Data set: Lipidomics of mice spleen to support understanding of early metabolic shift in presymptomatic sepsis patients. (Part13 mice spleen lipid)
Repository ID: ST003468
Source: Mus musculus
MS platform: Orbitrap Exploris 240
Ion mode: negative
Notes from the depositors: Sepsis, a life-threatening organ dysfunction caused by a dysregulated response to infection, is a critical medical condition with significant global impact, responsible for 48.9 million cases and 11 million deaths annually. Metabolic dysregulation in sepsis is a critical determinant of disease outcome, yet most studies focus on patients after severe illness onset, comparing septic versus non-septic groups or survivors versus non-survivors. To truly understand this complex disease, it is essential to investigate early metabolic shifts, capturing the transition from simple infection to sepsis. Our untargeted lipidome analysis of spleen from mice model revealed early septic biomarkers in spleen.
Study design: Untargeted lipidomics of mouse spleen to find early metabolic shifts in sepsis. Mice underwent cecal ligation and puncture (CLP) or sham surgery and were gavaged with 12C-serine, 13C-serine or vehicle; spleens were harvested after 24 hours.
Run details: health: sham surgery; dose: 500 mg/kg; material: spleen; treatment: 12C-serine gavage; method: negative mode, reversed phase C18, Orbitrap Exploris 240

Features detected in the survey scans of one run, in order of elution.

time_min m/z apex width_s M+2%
3.89 505.051 9.1e5 5 32
3.89 685.151 6.9e5 5 47
3.89 667.141 6.4e5 5 45
3.89 641.107 5.9e5 5 41
3.89 804.013 2.8e5 5 97
3.89 732.066 2.6e5 6 -
3.89 711.147 2.4e5 4 67
3.91 705.097 4.2e5 7 94
3.91 935.108 3.5e5 5 98
3.92 210.950 5.2e5 12 -
3.92 821.117 4.9e5 5 51
3.93 206.973 2.2e6 28 -
3.93 221.025 3.4e5 8 -
3.93 611.133 3.4e5 5 -
3.93 493.242 3.1e5 10 -
3.93 729.091 2.2e5 3 -
3.94 841.502 5.2e5 4 -
3.94 373.045 4.6e5 6 18
3.94 745.116 4.3e5 3 -
3.94 722.149 4.3e5 3 -
3.94 205.840 4.2e5 5 -
3.94 207.837 3.5e5 7 -
3.94 747.116 2.4e5 4 -
3.94 215.868 2.3e5 14 -
3.95 783.114 1.1e6 5 40
3.95 256.955 4.4e5 33 -
3.95 791.123 3.6e5 4 38
3.95 859.107 2.5e5 7 61
3.95 299.002 2.4e5 7 -
3.96 831.094 1.0e6 5 41
3.96 841.988 4.4e5 4 -
3.96 850.017 4.0e5 3 69
3.96 839.990 3.8e5 3 -
3.96 723.145 3.2e5 3 -
3.96 732.116 2.1e5 6 40
3.98 736.016 3.4e5 5 -
4.01 797.126 3.7e5 5 -
4.01 875.143 3.3e5 5 66
4.03 743.139 6.0e5 4 -
4.03 798.126 3.3e5 5 -
